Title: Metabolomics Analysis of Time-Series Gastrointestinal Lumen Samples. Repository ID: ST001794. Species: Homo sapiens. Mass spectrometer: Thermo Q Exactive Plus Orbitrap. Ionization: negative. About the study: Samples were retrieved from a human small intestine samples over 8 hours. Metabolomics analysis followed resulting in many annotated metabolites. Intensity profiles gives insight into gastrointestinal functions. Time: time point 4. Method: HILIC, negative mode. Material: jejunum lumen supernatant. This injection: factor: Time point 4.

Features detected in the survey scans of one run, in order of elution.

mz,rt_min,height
267.145,8.84,2.5e5
533.134,8.84,1.6e5
404.103,8.84,1.4e5
535.150,8.84,9.4e4
341.108,8.84,6.4e5
113.034,8.84,2.2e5
89.023,8.85,4.3e5
105.018,8.85,3.2e5
199.032,8.85,1.7e5
475.178,8.85,1.1e5
476.180,8.85,1.1e5
387.113,8.86,5.5e5
161.044,8.86,4.4e5
116.927,8.86,2.1e5
271.973,8.86,1.6e5
285.081,8.86,1.2e5
134.063,8.86,6.4e5
113.034,8.86,4.7e5
337.077,8.86,4.4e5
460.204,8.86,2.7e5
288.119,8.86,2.4e5
114.018,8.86,2.0e5
132.048,8.86,1.6e5
107.086,8.86,1.0e5
273.120,8.86,1.0e5
105.073,8.87,4.7e5
133.065,8.87,1.0e5
492.229,8.87,9.6e4
111.007,8.88,2.7e5
128.034,8.88,2.4e5
303.099,8.88,1.1e5
148.057,8.88,5.6e5
488.161,8.88,4.1e5
107.086,8.88,2.8e5
130.046,8.88,2.6e5
305.050,8.88,2.5e5
323.130,8.88,2.1e5
258.181,8.88,2.1e5
133.065,8.88,1.9e5
558.214,8.88,1.9e5
132.059,8.88,1.3e5
75.007,8.88,1.2e5
196.975,8.88,1.1e5
490.176,8.88,9.6e4
133.013,8.88,9.5e4
292.004,8.88,9.5e4
150.067,8.89,6.7e5
102.054,8.89,2.8e5
289.992,8.89,2.1e5
321.118,8.89,2.0e5
318.099,8.89,1.7e5
503.159,8.89,8.3e4
148.057,8.90,5.7e5
128.034,8.90,3.4e5
147.048,8.90,2.9e5
111.007,8.90,2.3e5
130.046,8.90,2.2e5
320.111,8.90,1.0e5
286.973,8.90,8.7e4
132.866,8.90,2.0e5
502.214,8.90,1.2e5
323.097,8.90,9.9e4
369.066,8.91,1.4e5
112.984,8.93,3.9e5
89.023,8.94,4.8e5
105.018,8.94,4.7e5
547.236,8.94,2.9e5
457.119,8.95,1.7e5
243.059,8.95,1.1e5
269.994,8.95,1.0e5
174.087,8.95,4.9e5
116.927,8.95,3.0e5
131.081,8.95,2.5e5
100.932,8.95,2.3e5
355.135,8.95,2.1e5
517.187,8.95,1.5e5
267.145,8.95,1.4e5
390.869,8.96,1.3e5
87.007,8.96,1.2e5
161.044,8.97,5.1e5
149.044,8.97,4.6e5
129.018,8.97,3.4e5
101.023,8.97,2.1e5
61.987,8.97,1.5e5
75.007,8.97,1.4e5
282.035,8.97,1.3e5
133.013,8.97,1.3e5
290.135,8.97,1.3e5
433.192,8.97,8.4e4
556.163,8.97,4.1e5
341.108,8.98,5.5e5
111.007,8.98,3.3e5
558.179,8.98,1.4e5
221.065,8.98,1.1e5
343.123,8.99,5.9e5
389.129,8.99,2.8e5
173.008,8.99,2.2e5
455.101,8.99,1.2e5
544.198,8.99,1.1e5
89.023,9.00,4.5e5
379.100,9.00,3.6e5
132.866,9.00,2.2e5
378.087,9.00,9.1e4
318.130,9.01,1.2e5
417.162,9.01,1.2e5
246.109,9.02,2.1e5
553.273,9.02,2.0e5
401.166,9.02,1.7e5
296.069,9.02,1.9e5
61.987,9.02,1.0e5
89.023,9.04,4.6e5
112.984,9.05,6.0e5
508.203,9.05,2.9e5
371.118,9.05,2.9e5
361.090,9.05,2.5e5
305.063,9.05,1.8e5
325.113,9.05,1.6e5
274.104,9.05,1.3e5
61.987,9.05,1.1e5
269.087,9.05,9.9e4
329.108,9.06,1.7e5
345.140,9.06,1.1e5
529.225,9.07,9.7e4
453.209,9.07,8.5e4
198.985,9.09,1.1e5
149.044,9.11,3.3e5
332.145,9.11,2.1e5
100.932,9.11,1.7e5
496.203,9.11,1.4e5
273.120,9.11,3.6e5
131.045,9.12,6.7e5
111.007,9.12,1.0e5
317.146,9.12,9.8e4
317.054,9.13,3.8e5
371.082,9.13,2.9e5
147.028,9.14,5.6e5
247.093,9.14,3.9e5
149.044,9.14,3.4e5
473.199,9.14,3.8e5
232.093,9.14,2.3e5
221.059,9.14,8.9e4
145.060,9.15,1.3e5
87.007,9.15,1.1e5
243.059,9.15,9.0e4
333.140,9.15,8.8e4
365.084,9.15,8.4e4
519.203,9.16,1.8e5
259.012,9.16,1.5e5
276.119,9.17,1.7e5
100.932,9.17,1.7e5
216.098,9.17,3.1e5
246.109,9.18,3.6e5
135.028,9.18,1.4e5
611.203,9.18,1.3e5
344.127,9.18,1.2e5
87.007,9.18,1.1e5
535.150,9.18,9.8e4
482.235,9.19,3.6e5
335.059,9.19,1.7e5
258.181,9.19,1.6e5
406.119,9.19,1.1e5
389.129,9.20,5.6e5
523.186,9.20,9.8e4
105.018,9.21,4.5e5
331.125,9.21,3.9e5
61.987,9.21,8.5e4
147.028,9.22,5.8e5
233.077,9.23,4.7e5
222.043,9.23,1.3e5
304.114,9.23,1.2e5
274.104,9.23,8.7e4
133.013,9.24,2.4e5
269.075,9.24,8.8e4
419.177,9.25,8.5e4
268.085,9.26,8.5e4
163.023,9.28,2.1e5
276.119,9.28,1.1e5
185.055,9.28,3.0e5
131.045,9.28,2.6e5
345.140,9.28,1.9e5
132.866,9.28,1.9e5
466.160,9.28,8.9e4
303.130,9.29,5.1e5
246.109,9.29,3.0e5
135.047,9.29,2.3e5
229.043,9.29,1.1e5
377.167,9.29,8.3e4
163.023,9.30,2.5e5
478.106,9.30,2.5e5
147.028,9.31,5.6e5
244.166,9.31,1.1e5
131.033,9.31,9.1e4
113.023,9.31,1.2e5
539.137,9.31,9.9e4
549.166,9.33,3.4e5
209.029,9.33,1.8e5
236.022,9.33,4.1e5
132.029,9.33,3.3e5
177.039,9.33,1.7e5
341.108,9.33,1.3e5
223.045,9.33,1.3e5
304.114,9.33,1.2e5
105.018,9.34,4.7e5
189.050,9.34,4.4e5
188.066,9.34,2.7e5
209.065,9.34,1.4e5
361.135,9.34,1.1e5
342.123,9.34,9.2e4
91.058,9.35,1.8e5
289.114,9.35,8.9e4
363.151,9.36,4.0e5
290.098,9.36,1.2e5
203.018,9.37,5.6e5
132.029,9.38,4.8e5
134.041,9.38,2.3e5
446.188,9.38,4.7e5
112.984,9.38,3.8e5
503.209,9.38,3.5e5
91.058,9.38,2.3e5
293.087,9.38,9.1e4
163.023,9.40,4.4e5
115.002,9.40,2.2e5
461.150,9.41,2.9e5
101.023,9.41,1.8e5
332.109,9.41,1.4e5
161.055,9.41,5.5e5
202.082,9.41,1.6e5
72.991,9.41,8.6e4
87.007,9.42,1.2e5
163.023,9.43,4.6e5
105.018,9.43,4.3e5
228.996,9.43,1.1e5
207.013,9.44,2.5e5
229.951,9.44,9.3e4
303.130,9.45,3.9e5
115.002,9.45,2.6e5
75.007,9.45,2.6e5
549.166,9.45,2.4e5
113.023,9.45,2.0e5
273.120,9.45,1.9e5
103.002,9.45,1.6e5
71.012,9.45,1.1e5
261.072,9.45,2.7e5
134.016,9.45,1.8e5
304.114,9.46,1.8e5
262.104,9.46,2.1e5
225.098,9.46,9.3e4
89.023,9.47,5.7e5
113.023,9.47,2.7e5
101.023,9.47,1.9e5
132.866,9.48,1.6e5
219.061,9.48,6.0e5
115.002,9.48,3.5e5
96.968,9.48,2.6e5
293.044,9.48,2.3e5
274.104,9.49,3.9e5
105.018,9.49,2.8e5
329.072,9.49,1.3e5
147.028,9.50,3.9e5
113.023,9.50,3.0e5
96.968,9.50,2.8e5
131.033,9.50,2.4e5
387.077,9.50,2.3e5
175.023,9.50,1.6e5
359.082,9.50,1.3e5
163.023,9.50,5.9e5
233.077,9.50,5.6e5
317.109,9.50,2.2e5
261.022,9.50,1.5e5
72.991,9.50,1.4e5
334.125,9.50,1.1e5
409.059,9.50,1.1e5
246.072,9.51,1.4e5
78.957,9.51,1.1e5
232.093,9.52,6.5e5
289.114,9.52,1.9e5
319.125,9.52,1.3e5
163.023,9.53,5.4e5
115.002,9.53,4.8e5
134.016,9.53,3.3e5
154.061,9.53,2.3e5
215.066,9.53,1.1e5
96.968,9.53,3.1e5
259.104,9.55,4.5e5
159.092,9.55,2.7e5
335.074,9.55,1.3e5
420.172,9.55,1.7e5
237.061,9.55,1.1e5
385.098,9.56,2.6e5
147.028,9.56,2.7e5
290.098,9.56,2.0e5
71.012,9.56,1.7e5
292.114,9.56,1.6e5
331.983,9.56,1.1e5
89.023,9.57,5.9e5
383.118,9.57,3.2e5
327.092,9.57,2.6e5
549.166,9.57,2.6e5
404.177,9.57,2.1e5
261.072,9.57,2.0e5
402.234,9.57,1.2e5
334.125,9.57,1.0e5
245.088,9.58,8.4e4
132.029,9.59,2.7e5
179.141,9.59,1.6e5
171.040,9.59,1.1e5
138.125,9.59,9.8e4
347.215,9.60,2.7e5
113.023,9.60,2.7e5
174.100,9.60,2.2e5
255.109,9.60,1.8e5
156.076,9.60,1.6e5
521.326,9.60,1.4e5
158.086,9.60,1.1e5
316.125,9.60,9.2e4
260.088,9.61,3.4e5
276.083,9.61,1.1e5
241.091,9.61,2.1e5
369.197,9.61,1.0e5
289.114,9.61,8.5e4
549.166,9.64,1.9e5
135.017,9.64,1.2e5
89.023,9.65,5.7e5
245.088,9.66,6.3e5
75.007,9.66,2.4e5
113.023,9.66,2.0e5
116.024,9.66,8.6e4
163.023,9.67,6.2e5
248.088,9.67,4.3e5
153.147,9.67,2.9e5
103.002,9.67,2.6e5
132.029,9.67,2.4e5
211.082,9.67,2.2e5
195.050,9.67,2.2e5
235.045,9.67,1.2e5
409.121,9.67,1.0e5
293.098,9.67,8.8e4
346.125,9.67,8.8e4
135.057,9.67,8.6e4
319.125,9.67,2.1e5
87.007,9.67,1.4e5
332.031,9.67,1.4e5
261.022,9.67,1.0e5
136.032,9.68,4.7e5
213.084,9.68,1.6e5
376.146,9.68,1.4e5
193.059,9.69,1.5e5
406.157,9.69,1.2e5
225.098,9.69,5.4e5
347.120,9.69,1.5e5
275.099,9.70,6.5e5
89.023,9.70,5.6e5
293.051,9.70,1.7e5
247.056,9.70,9.2e4
320.109,9.71,2.7e5
217.034,9.71,2.5e5
260.088,9.71,1.2e5
133.007,9.71,9.6e4
549.166,9.72,5.6e5
503.160,9.72,9.4e4
258.038,9.72,2.3e5
306.093,9.72,1.1e5
133.094,9.73,1.5e5
133.040,9.73,1.2e5
133.007,9.73,9.6e4
404.141,9.74,1.7e5
421.156,9.74,9.4e4
163.023,9.74,4.2e5
327.092,9.74,3.5e5
478.178,9.74,3.0e5
201.050,9.74,1.8e5
219.061,9.74,1.6e5
133.042,9.74,9.9e4
133.018,9.75,1.2e5
319.125,9.75,1.2e5
134.016,9.75,6.6e5
133.016,9.76,3.0e5
135.032,9.76,9.2e4
134.016,9.76,6.7e5
278.098,9.76,2.1e5
329.182,9.76,1.2e5
385.098,9.76,1.0e5
356.157,9.77,8.5e4
282.120,9.77,2.1e5
135.047,9.78,6.5e5
133.007,9.78,1.2e5
216.134,9.78,9.3e4
89.023,9.78,4.4e5
163.023,9.79,4.4e5
347.120,9.79,1.8e5
241.093,9.79,1.8e5
228.996,9.79,8.7e4
135.047,9.80,5.7e5
112.984,9.80,4.1e5
132.984,9.80,1.3e5
133.019,9.80,1.1e5
133.008,9.81,1.4e5
134.016,9.81,6.0e5
246.145,9.81,3.2e5
191.051,9.81,1.8e5
